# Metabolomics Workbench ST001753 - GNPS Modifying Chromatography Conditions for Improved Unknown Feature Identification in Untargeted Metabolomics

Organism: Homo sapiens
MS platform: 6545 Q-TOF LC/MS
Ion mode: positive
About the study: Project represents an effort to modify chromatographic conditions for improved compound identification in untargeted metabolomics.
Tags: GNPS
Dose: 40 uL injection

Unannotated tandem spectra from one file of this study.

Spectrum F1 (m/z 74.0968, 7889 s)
{"ions": [[44.050, 46], [45.057, 4], [46.066, 100], [74.096, 24]]}

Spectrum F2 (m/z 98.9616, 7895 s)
{"ions": [[53.038, 44], [55.933, 5], [55.981, 20], [56.033, 11], [62.963, 17], [70.942, 100], [71.930, 21], [80.974, 30]]}

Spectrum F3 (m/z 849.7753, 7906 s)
{"ions": [[263.236, 5], [550.491, 4], [551.503, 27], [552.507, 53], [553.509, 3], [575.503, 40], [576.507, 100], [577.511, 8], [578.522, 3], [604.536, 2], [849.772, 30]]}

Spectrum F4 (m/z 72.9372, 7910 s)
{"ions": [[41.039, 2], [43.018, 6], [45.034, 13], [46.065, 12], [55.935, 97], [56.050, 7], [72.937, 100]]}

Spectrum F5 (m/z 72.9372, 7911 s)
{"ions": [[42.034, 7], [43.018, 6], [44.013, 7], [44.050, 13], [45.034, 17], [55.934, 100], [56.057, 10], [56.934, 4], [57.053, 10], [58.041, 5], [72.937, 92]]}

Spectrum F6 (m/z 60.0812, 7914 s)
{"ions": [[42.034, 2], [43.019, 2], [43.029, 3], [44.050, 100], [45.058, 27], [60.081, 29]]}

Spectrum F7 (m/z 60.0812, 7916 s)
{"ions": [[43.018, 3], [44.014, 2], [44.050, 100], [45.058, 32], [60.082, 12]]}

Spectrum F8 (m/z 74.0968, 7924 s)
{"ions": [[44.050, 32], [45.058, 2], [46.066, 100], [74.097, 15]]}

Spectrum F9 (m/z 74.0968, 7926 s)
{"ions": [[44.050, 35], [45.058, 4], [46.065, 100], [74.097, 18]]}

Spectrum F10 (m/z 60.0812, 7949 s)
{"ions": [[43.018, 5], [43.029, 3], [44.050, 100], [45.058, 31], [60.081, 17]]}

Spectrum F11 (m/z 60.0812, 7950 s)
{"ions": [[43.018, 11], [44.050, 100], [45.058, 48], [60.081, 22]]}

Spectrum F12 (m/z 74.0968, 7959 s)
{"ions": [[44.050, 37], [45.058, 4], [46.066, 100], [74.096, 22]]}

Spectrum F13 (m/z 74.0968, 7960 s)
{"ions": [[42.034, 3], [44.050, 36], [45.057, 5], [46.066, 100], [56.935, 2], [74.096, 20]]}

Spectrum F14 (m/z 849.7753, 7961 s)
{"ions": [[71.085, 3], [263.236, 6], [264.239, 2], [313.272, 4], [314.278, 2], [547.475, 3], [548.475, 6], [549.486, 9], [550.489, 19], [551.500, 30], [552.505, 54], [553.509, 4], [575.501, 44], [576.505, 100], [577.512, 16], [578.522, 18], [603.528, 5], [604.535, 8], [605.540, 2], [849.772, 40]]}

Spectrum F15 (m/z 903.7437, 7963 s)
{"ions": [[46.066, 16], [47.068, 1], [57.069, 1], [74.095, 1], [621.478, 1], [647.494, 1], [903.740, 100]]}

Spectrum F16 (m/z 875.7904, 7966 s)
{"ions": [[46.065, 31], [69.070, 3], [339.287, 3], [575.503, 52], [576.505, 100], [577.513, 11], [578.521, 7], [601.513, 5], [602.523, 5], [603.533, 22], [604.537, 47], [605.538, 4], [858.763, 5], [875.786, 44]]}

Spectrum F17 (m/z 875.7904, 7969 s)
{"ions": [[46.066, 18], [265.251, 2], [575.502, 48], [576.506, 100], [577.512, 10], [578.521, 5], [601.518, 3], [602.518, 6], [603.533, 22], [604.537, 40], [605.536, 3], [858.759, 4], [875.786, 42]]}

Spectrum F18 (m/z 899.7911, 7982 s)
{"ions": [[67.054, 4], [95.085, 6], [119.086, 3], [137.132, 4], [189.162, 3], [203.179, 13], [204.182, 8], [269.226, 11], [270.230, 7], [287.237, 24], [288.240, 10], [313.274, 7], [314.277, 4], [339.289, 6], [340.291, 4], [552.505, 4], [575.502, 3], [576.506, 5], [577.518, 50], [578.521, 100], [579.525, 8], [599.503, 9], [600.504, 22], [625.516, 11], [626.521, 33], [627.526, 3], [882.758, 23], [899.786, 75]]}

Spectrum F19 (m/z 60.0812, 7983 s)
{"ions": [[43.018, 3], [44.050, 100], [45.057, 25], [60.081, 8]]}

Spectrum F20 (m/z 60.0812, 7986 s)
{"ions": [[43.029, 3], [44.050, 100], [45.057, 37], [60.080, 11]]}

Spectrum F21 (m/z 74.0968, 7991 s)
{"ions": [[44.050, 42], [45.058, 7], [46.065, 100], [74.097, 27]]}

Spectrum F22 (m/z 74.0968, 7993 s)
{"ions": [[44.050, 35], [45.058, 5], [46.066, 100], [74.097, 27]]}

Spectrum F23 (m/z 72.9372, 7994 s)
{"ions": [[41.038, 5], [42.034, 7], [43.018, 3], [43.034, 2], [44.014, 2], [44.996, 4], [45.034, 10], [55.934, 89], [56.049, 11], [72.937, 100]]}

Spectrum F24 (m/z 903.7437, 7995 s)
{"ions": [[46.065, 40], [47.069, 1], [647.498, 1], [903.740, 100]]}

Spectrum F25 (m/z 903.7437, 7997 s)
{"ions": [[46.065, 39], [47.069, 2], [903.740, 100]]}

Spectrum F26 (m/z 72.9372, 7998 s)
{"ions": [[41.040, 3], [42.034, 26], [43.018, 14], [44.050, 22], [45.034, 50], [45.053, 9], [55.054, 5], [55.935, 99], [72.937, 100]]}

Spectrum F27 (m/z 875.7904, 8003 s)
{"ions": [[265.253, 2], [575.503, 48], [576.507, 100], [577.513, 12], [578.522, 8], [601.519, 4], [602.521, 10], [603.534, 20], [604.537, 46], [605.539, 4], [858.760, 5], [875.787, 38]]}

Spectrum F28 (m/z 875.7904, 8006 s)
{"ions": [[265.252, 2], [575.503, 49], [576.506, 100], [577.514, 12], [578.522, 13], [601.517, 6], [602.521, 15], [603.534, 21], [604.537, 47], [605.539, 3], [858.760, 6], [875.788, 40]]}

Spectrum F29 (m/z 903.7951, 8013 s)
{"ions": [[46.066, 100], [47.069, 5]]}

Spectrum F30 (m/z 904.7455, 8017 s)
{"ions": [[46.065, 70], [47.069, 6], [904.742, 100]]}

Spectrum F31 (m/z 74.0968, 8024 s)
{"ions": [[44.050, 27], [45.057, 3], [46.065, 100], [74.097, 15]]}

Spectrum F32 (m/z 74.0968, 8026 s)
{"ions": [[44.050, 27], [45.058, 8], [46.066, 100], [74.097, 15]]}

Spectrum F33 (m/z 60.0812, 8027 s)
{"ions": [[44.050, 100], [45.058, 34], [60.081, 19]]}

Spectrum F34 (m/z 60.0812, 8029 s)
{"ions": [[43.018, 2], [44.050, 100], [45.058, 34], [60.081, 12]]}

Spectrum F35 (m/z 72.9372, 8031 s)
{"ions": [[41.038, 7], [42.033, 3], [43.000, 5], [43.029, 4], [44.014, 2], [44.050, 3], [44.998, 2], [45.032, 3], [45.052, 4], [55.935, 81], [56.030, 2], [57.058, 5], [72.937, 100]]}

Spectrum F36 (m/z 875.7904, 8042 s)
{"ions": [[67.054, 2], [81.070, 3], [95.086, 3], [109.101, 2], [245.226, 3], [263.236, 7], [264.240, 3], [313.274, 2], [575.503, 44], [576.506, 100], [577.517, 46], [578.522, 75], [579.525, 5], [601.518, 39], [602.522, 90], [603.529, 12], [604.537, 14], [858.760, 10], [875.787, 72]]}

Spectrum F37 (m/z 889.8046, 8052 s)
{"ions": [[70.072, 2], [86.098, 3], [284.004, 1], [326.270, 3], [388.174, 2], [483.095, 2], [488.147, 6], [537.433, 1], [576.510, 4], [578.532, 1], [599.505, 1], [602.158, 1], [607.612, 2], [610.925, 1], [610.960, 1], [615.622, 3], [617.285, 2], [625.637, 5], [629.546, 4], [654.342, 6], [686.255, 1], [821.478, 2], [845.004, 3], [855.081, 1], [857.987, 1], [871.863, 8], [872.863, 3], [889.803, 100]]}

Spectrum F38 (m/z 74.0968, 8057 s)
{"ions": [[44.050, 38], [45.058, 3], [46.066, 100], [74.096, 24]]}

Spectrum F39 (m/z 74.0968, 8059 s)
{"ions": [[44.050, 32], [45.057, 5], [46.066, 100], [74.097, 19]]}

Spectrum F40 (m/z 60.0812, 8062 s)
{"ions": [[42.033, 2], [43.018, 4], [43.029, 4], [44.050, 100], [45.057, 27], [60.081, 16]]}

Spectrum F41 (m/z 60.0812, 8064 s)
{"ions": [[43.017, 4], [44.050, 100], [45.058, 26], [60.081, 33]]}

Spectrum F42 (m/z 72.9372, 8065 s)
{"ions": [[42.034, 6], [42.047, 1], [43.037, 6], [44.050, 2], [45.034, 19], [45.052, 4], [55.935, 53], [72.937, 100]]}

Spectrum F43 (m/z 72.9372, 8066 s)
{"ions": [[41.039, 8], [45.033, 34], [55.935, 95], [57.058, 7], [72.936, 100]]}

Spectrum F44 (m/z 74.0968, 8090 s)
{"ions": [[44.050, 29], [45.057, 4], [46.066, 100], [74.096, 20]]}

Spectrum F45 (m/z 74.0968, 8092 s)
{"ions": [[44.050, 25], [45.057, 3], [46.065, 100], [74.096, 20]]}

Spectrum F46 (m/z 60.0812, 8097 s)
{"ions": [[42.033, 2], [44.050, 100], [45.057, 24], [60.081, 17]]}

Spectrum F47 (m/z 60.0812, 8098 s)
{"ions": [[43.018, 9], [44.050, 100], [45.058, 24], [45.078, 3], [60.081, 9]]}

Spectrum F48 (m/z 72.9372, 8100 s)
{"ions": [[41.014, 12], [42.034, 13], [43.036, 8], [44.012, 5], [45.374, 2], [54.938, 11], [55.935, 83], [57.933, 2], [72.937, 100]]}

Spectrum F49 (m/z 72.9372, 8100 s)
{"ions": [[42.032, 3], [43.019, 14], [44.012, 10], [44.050, 3], [45.034, 22], [55.935, 100], [70.064, 11], [72.937, 92]]}

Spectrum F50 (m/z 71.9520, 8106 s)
{"ions": [[40.059, 3], [41.038, 12], [42.033, 29], [44.050, 30], [55.956, 5], [56.051, 16], [56.807, 5], [57.057, 16], [70.066, 10], [71.952, 100]]}

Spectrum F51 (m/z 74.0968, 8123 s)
{"ions": [[44.050, 26], [45.057, 2], [46.066, 100], [74.096, 17]]}
